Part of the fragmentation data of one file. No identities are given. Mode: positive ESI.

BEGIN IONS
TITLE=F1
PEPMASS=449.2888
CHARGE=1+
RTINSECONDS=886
449.2894 999
449.2928 588
449.2860 296
98.0357 111
132.9885 94
109.1012 65
142.0700 54
111.0909 51
143.0568 51
378.2576 48
335.1272 47
447.2819 29
END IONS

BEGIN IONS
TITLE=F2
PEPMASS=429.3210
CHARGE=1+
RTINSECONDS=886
429.3217 999
125.0591 233
218.1210 163
389.2032 118
399.2497 79
362.1830 70
END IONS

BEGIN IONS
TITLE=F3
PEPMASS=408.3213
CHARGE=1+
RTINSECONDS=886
408.3249 999
408.3217 778
408.3185 268
211.1825 195
198.1531 125
211.1848 80
107.0853 70
124.1137 70
211.1802 53
198.1509 52
323.1866 47
95.0884 46
117.0723 46
155.1453 46
319.0184 46
341.1393 41
349.1805 41
339.1749 39
109.1045 37
113.1054 37
238.2124 33
154.1215 33
END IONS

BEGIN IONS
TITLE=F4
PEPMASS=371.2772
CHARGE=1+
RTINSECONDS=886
371.2766 999
133.0906 867
164.1110 163
287.1629 67
105.0557 61
192.1137 59
271.3229 59
165.0842 58
281.2196 58
104.0507 55
165.0963 37
331.2706 12
END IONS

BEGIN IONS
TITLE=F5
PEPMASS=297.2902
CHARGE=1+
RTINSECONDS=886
297.2900 999
186.2216 883
186.2259 810
186.2238 799
125.1333 473
END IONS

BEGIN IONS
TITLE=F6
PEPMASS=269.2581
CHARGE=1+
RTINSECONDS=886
186.2238 999
102.1285 214
269.2601 200
100.1135 185
184.2086 161
END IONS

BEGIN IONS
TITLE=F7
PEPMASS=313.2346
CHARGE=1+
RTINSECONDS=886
313.2389 999
313.2361 712
313.2333 490
313.2305 161
179.0759 65
245.1127 61
END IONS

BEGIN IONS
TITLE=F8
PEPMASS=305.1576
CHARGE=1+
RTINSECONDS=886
305.1613 999
305.1585 450
305.1558 433
245.0954 115
98.0357 94
115.9652 73
170.9628 66
END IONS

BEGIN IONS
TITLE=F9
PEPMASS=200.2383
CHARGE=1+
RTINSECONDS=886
200.2407 999
200.2385 712
116.1456 73
116.1439 60
END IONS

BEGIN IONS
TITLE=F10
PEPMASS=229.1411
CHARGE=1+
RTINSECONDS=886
229.1444 999
229.1420 470
189.0638 139
126.9785 68
END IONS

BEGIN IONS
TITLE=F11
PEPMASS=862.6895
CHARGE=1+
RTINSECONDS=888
200.2385 999
200.2407 552
200.2430 306
201.2460 95
201.2415 85
201.2438 77
201.2393 58
192.0349 51
114.1363 45
219.1257 45
845.6442 44
99.1167 40
336.2216 39
860.6683 39
127.1157 36
102.1285 35
134.0897 34
209.1527 34
202.2493 33
158.9674 32
177.1126 31
373.2034 26
END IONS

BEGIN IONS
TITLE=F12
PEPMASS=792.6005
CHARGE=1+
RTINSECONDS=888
130.1608 999
131.1652 65
128.1476 60
790.6206 22
533.4614 17
534.3925 16
383.1848 16
129.1065 15
128.1100 13
559.5333 12
691.5220 12
END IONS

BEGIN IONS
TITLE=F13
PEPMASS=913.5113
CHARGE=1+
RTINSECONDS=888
913.5089 999
913.5042 672
913.5185 670
913.5233 299
913.5137 208
908.6341 163
274.1388 146
151.0315 125
793.5737 107
759.3917 105
909.5346 99
911.5326 88
126.0294 86
866.6825 75
868.5723 75
861.6375 73
908.5436 73
911.8237 67
911.4753 60
750.5557 49
910.5596 43
911.5947 43
END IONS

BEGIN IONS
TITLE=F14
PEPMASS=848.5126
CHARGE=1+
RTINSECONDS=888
105.0719 999
848.5141 842
133.0870 589
848.5233 324
106.0738 246
646.4133 190
543.4242 153
832.4931 86
END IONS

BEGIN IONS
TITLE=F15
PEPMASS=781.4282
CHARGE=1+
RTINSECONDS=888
781.4319 999
781.4230 819
112.0507 184
779.5115 180
111.0593 178
105.0687 174
111.0426 163
712.4601 159
125.0573 152
199.0974 131
183.1014 119
315.9998 110
779.5380 91
365.8582 78
711.4313 78
155.0725 70
713.4517 63
527.0932 61
609.3502 57
END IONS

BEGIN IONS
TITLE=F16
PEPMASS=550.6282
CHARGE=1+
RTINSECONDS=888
550.6351 999
550.6314 924
550.6240 365
550.6277 283
97.1038 63
END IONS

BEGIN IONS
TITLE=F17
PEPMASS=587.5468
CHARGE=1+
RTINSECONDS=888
587.5518 999
130.1608 393
95.0899 57
129.1047 56
157.0901 51
130.0743 9
129.9554 9
END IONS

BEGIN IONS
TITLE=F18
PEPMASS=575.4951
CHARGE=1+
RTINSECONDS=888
575.4947 999
575.4909 635
575.4985 403
575.4871 368
236.2069 147
389.3685 121
308.2942 120
411.3353 120
419.3673 116
573.5175 114
349.3164 94
434.3625 94
390.3701 83
506.4527 77
107.0738 46
END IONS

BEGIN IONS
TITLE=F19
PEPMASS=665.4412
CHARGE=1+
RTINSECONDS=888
665.4429 999
665.4469 472
101.0613 308
173.1206 254
398.1327 254
665.4388 223
121.0658 215
165.1410 191
665.4510 150
645.4976 143
647.4584 132
650.4575 128
651.4130 124
631.3392 121
595.3765 113
662.5029 108
521.1276 106
122.0711 104
663.4753 100
554.6398 95
663.4672 82
346.1486 63
END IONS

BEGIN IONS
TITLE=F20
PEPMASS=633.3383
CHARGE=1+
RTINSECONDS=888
633.3420 999
633.3341 368
127.0516 185
633.3460 183
111.0426 162
214.1229 149
516.2294 99
586.3535 95
97.0259 86
413.1545 79
452.1478 79
END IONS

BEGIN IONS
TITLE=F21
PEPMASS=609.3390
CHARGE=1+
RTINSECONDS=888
609.3424 999
END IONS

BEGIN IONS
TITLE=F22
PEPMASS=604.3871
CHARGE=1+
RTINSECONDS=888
163.0782 999
604.3868 791
177.1294 756
263.1676 442
207.1032 313
475.2343 297
121.0658 263
208.1073 217
264.1709 211
532.2905 134
178.1340 132
198.9949 123
602.3954 122
531.2992 119
219.1421 96
588.3641 90
220.1421 75
476.2407 71
END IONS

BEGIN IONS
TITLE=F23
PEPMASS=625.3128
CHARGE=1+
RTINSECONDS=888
625.3184 999
625.3144 781
625.3104 165
623.2060 32
142.9434 27
617.2908 25
558.1660 25
491.1045 24
623.3204 24
623.4151 23
379.9221 23
595.2068 20
END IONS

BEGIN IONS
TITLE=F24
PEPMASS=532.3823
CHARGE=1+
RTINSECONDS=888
532.3889 999
515.3609 532
403.2412 306
517.3646 296
165.0943 260
516.3587 246
108.0539 233
267.0631 207
403.2317 197
491.2726 191
467.1219 187
271.1538 177
177.1147 161
121.0675 145
485.3536 92
517.9686 36
515.5008 33
END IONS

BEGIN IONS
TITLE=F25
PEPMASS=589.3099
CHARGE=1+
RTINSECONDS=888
589.3151 999
589.3113 472
111.0443 191
126.0667 163
112.0507 154
142.0587 145
155.0803 140
571.3889 121
141.0528 110
142.0643 108
419.2217 90
351.0729 84
141.0584 78
571.3435 78
421.2301 75
587.3066 73
587.3258 40
112.0490 20
END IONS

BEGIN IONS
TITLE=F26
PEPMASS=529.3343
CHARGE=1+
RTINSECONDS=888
529.3378 999
141.1053 113
493.1798 111
527.3944 88
103.0665 84
527.3871 71
463.2365 70
101.0613 64
359.2148 53
445.2389 49
468.2804 49
431.3214 44
527.3254 26
END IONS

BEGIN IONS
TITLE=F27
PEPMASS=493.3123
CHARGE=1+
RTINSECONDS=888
493.3132 999
493.3167 301
349.3016 47
143.0700 45
155.0685 44
140.0823 42
142.0606 31
199.0997 30
425.2093 20
409.1204 19
491.2971 15
382.2172 14
171.0641 13
END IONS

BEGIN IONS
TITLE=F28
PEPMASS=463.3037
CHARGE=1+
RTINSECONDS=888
463.3079 999
463.3045 381
279.1221 290
95.0514 225
396.2242 153
END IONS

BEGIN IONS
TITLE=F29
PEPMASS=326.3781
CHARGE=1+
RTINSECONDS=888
326.3791 999
326.3734 409
326.3762 359
326.3820 275
186.2238 161
END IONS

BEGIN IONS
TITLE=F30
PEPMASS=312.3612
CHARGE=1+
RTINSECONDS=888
312.3669 999
312.3641 859
312.3697 829
312.3753 133
312.3306 63
END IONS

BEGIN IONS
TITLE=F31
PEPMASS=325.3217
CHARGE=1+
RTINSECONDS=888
325.3265 999
325.3236 538
308.3053 201
212.2402 199
325.3208 196
125.1351 193
97.1022 190
213.1989 179
221.2220 163
284.2994 163
282.3178 113
END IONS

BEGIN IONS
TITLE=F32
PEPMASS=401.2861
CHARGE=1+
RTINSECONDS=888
401.2888 999
401.2920 798
401.2857 162
300.1660 58
333.1860 57
300.1633 48
344.2284 45
315.0286 41
100.1135 40
300.1688 36
347.2608 34
201.1250 33
199.0729 7
END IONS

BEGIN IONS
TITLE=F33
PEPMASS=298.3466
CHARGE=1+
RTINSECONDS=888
298.3481 999
239.2329 76
186.2238 69
97.1022 49
112.1227 45
169.1967 32
END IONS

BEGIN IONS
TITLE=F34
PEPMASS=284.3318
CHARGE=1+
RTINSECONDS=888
284.3340 999
284.3313 587
186.2195 524
99.0821 179
117.1475 177
196.1739 104
END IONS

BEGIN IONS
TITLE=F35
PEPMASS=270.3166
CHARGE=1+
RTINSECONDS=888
270.3191 999
270.3165 271
186.2238 13
186.2259 9
186.2216 9
END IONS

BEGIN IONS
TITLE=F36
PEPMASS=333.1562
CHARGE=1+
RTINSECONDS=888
333.1543 999
333.1571 768
333.1514 165
266.9831 89
96.9232 78
98.9217 66
219.0298 53
158.9674 48
196.9870 42
197.9908 36
END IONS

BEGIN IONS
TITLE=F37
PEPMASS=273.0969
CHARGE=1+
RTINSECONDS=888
273.0959 999
215.0883 247
273.0932 233
273.0985 210
214.9932 161
232.9443 120
118.9693 102
END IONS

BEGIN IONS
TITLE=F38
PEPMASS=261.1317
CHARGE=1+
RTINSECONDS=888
261.1335 999
261.1309 304
261.1360 147
261.1411 135
260.1156 85
260.1207 74
END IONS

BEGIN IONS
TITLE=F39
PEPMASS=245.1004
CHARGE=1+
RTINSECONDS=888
245.1028 999
245.1004 312
245.0979 258
213.0813 88
232.9612 29
END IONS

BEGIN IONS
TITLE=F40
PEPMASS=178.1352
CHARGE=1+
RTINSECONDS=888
178.1340 999
178.1361 462
178.1382 430
135.0907 169
178.1319 156
162.0385 115
158.0860 109
107.0771 92
121.0762 88
136.1009 88
96.0044 87
133.0870 79
123.0175 68
134.0970 65
121.0797 63
107.0705 61
95.0729 53
161.1105 52
163.0479 44
117.0740 40
134.0824 27
162.1029 11
END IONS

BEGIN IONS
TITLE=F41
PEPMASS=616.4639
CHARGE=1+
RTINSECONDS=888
616.4666 999
616.4705 797
601.4378 502
215.1323 448
141.1654 437
503.2996 399
546.2866 382
616.4587 371
133.0870 366
616.4626 366
599.4282 349
483.1003 328
530.9751 317
599.4320 306
599.4514 300
549.1232 273
573.4153 273
406.3316 262
133.0888 257
547.3028 251
581.3209 246
600.4500 246
END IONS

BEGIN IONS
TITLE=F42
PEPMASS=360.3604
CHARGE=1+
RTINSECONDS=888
360.3658 999
103.0536 144
268.3041 101
119.0865 96
185.2073 52
END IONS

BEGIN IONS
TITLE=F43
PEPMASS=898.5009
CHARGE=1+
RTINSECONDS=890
898.5068 999
898.4878 478
349.1835 205
112.8987 158
889.6613 158
857.5095 134
478.8203 60
894.4613 60
893.5541 38
896.6130 38
END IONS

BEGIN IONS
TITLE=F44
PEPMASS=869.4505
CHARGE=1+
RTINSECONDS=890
869.4528 999
107.9669 246
867.4689 219
556.8676 175
867.4130 133
END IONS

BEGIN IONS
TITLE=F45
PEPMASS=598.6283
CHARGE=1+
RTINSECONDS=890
598.6314 999
598.6275 435
598.6353 346
598.6740 64
598.8982 11
END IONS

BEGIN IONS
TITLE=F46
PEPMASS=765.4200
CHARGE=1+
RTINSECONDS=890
765.4219 999
765.4131 739
765.4263 560
765.4175 249
765.4088 173
760.4677 140
762.4736 134
765.4306 130
761.4703 102
379.9190 88
369.8742 79
737.4908 73
561.2316 70
578.4668 68
720.3824 66
763.4776 61
760.4547 58
718.4157 56
761.4136 56
139.0387 54
105.0784 48
376.0786 38
END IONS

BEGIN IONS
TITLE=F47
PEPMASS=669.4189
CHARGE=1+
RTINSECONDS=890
669.4193 999
669.4233 825
101.0597 483
669.4152 430
101.0613 423
669.4274 258
173.1206 200
173.1143 191
245.1746 170
133.0870 163
263.9526 148
174.1242 144
532.1701 140
612.2833 135
101.0629 131
246.1877 131
669.4111 129
135.0136 125
480.2772 125
533.3519 125
652.4661 114
105.0735 86
END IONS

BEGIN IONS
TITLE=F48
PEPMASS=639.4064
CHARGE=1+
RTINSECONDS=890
639.4094 999
639.4134 519
639.4054 252
111.0410 148
472.1148 146
582.0870 119
105.0719 117
637.3691 115
169.0508 102
623.4703 99
123.9412 88
439.1544 88
634.4641 80
389.1938 73
573.3775 68
579.2919 42
607.3391 20
173.9553 18
173.9803 18
END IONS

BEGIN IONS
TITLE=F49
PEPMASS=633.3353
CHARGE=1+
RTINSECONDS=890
633.3381 999
633.3341 388
128.0457 143
633.3420 139
631.4067 131
171.0662 127
216.9230 126
596.3871 112
567.1961 103
631.3631 101
589.2460 93
617.3419 65
631.3115 51
407.0741 46
END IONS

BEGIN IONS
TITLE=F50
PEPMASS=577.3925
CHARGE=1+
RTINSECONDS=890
577.3955 999
577.3879 701
575.4075 114
210.1228 106
444.1925 94
147.0804 73
268.1670 68
324.0536 65
165.0943 64
121.0693 60
373.1210 57
135.1201 56
177.1189 56
559.3875 55
559.3800 53
448.2550 46
560.3784 34
509.1056 10
END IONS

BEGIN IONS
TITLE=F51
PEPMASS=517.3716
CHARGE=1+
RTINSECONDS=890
517.3718 999
201.2572 193
118.1227 180
515.3645 127
483.2879 111
331.2159 107
500.3791 107
273.1690 105
317.1667 94
479.0900 90
515.2497 39
END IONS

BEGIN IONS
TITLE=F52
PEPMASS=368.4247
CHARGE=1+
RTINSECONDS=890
368.4259 999
368.4290 867
368.4320 285
368.4199 150
368.4502 95
368.4562 34
END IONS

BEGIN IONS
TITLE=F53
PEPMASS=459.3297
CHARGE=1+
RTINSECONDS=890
459.3333 999
155.0705 130
357.0168 69
399.2497 69
426.1254 69
292.0978 65
299.1675 65
457.3137 14
END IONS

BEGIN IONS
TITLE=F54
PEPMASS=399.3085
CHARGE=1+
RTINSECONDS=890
399.3096 999
399.3033 152
383.2807 92
357.1511 89
297.2410 72
315.1941 69
333.2148 45
357.2019 20
END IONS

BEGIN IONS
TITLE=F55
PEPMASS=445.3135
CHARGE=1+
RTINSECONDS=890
445.3189 999
445.3156 693
445.3123 440
445.3089 367
378.2176 44
311.1504 43
403.0287 40
377.2103 39
END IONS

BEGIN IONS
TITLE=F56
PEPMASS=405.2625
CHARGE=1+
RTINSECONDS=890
405.2620 999
405.2652 626
405.2683 429
405.2588 256
152.0665 82
133.1052 67
131.0096 65
347.1754 65
186.0879 58
112.0507 51
337.1379 41
339.1604 22
END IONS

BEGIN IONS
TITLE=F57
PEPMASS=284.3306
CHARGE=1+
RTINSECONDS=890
284.3313 999
284.3340 806
282.0868 12
END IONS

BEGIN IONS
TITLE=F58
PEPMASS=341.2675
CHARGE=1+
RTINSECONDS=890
341.2707 999
341.2677 531
341.2240 275
341.2590 240
341.2356 85
END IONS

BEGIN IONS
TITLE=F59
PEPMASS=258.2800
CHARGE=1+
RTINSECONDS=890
258.2838 999
258.2787 881
258.2812 391
240.2680 142
240.2729 89
END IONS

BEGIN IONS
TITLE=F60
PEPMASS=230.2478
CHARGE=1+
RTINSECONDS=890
230.2509 999
230.2485 219
212.2425 114
212.2402 77
END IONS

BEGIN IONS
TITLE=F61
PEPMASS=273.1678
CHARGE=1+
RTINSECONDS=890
273.1690 999
273.1716 514
273.1664 183
272.1904 65
END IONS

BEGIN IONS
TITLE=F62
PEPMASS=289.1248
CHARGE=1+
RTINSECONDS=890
289.1291 999
202.9421 25
END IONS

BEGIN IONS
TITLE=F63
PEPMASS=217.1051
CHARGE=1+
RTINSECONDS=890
217.1093 999
217.1069 948
217.1046 533
217.1139 130
217.0045 28
END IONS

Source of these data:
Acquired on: timsTOF fleX
Sample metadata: run type: blank; method: timsTOF fleX
Dataset: TIMSCONVERT Raw Data LC-TIMS-MS/MS MALDI-TIMS-qTOF-DD MAALDI-TIMS-qTOF-IMS
Keywords: timsconvert, penicillium, vibrio cholerae
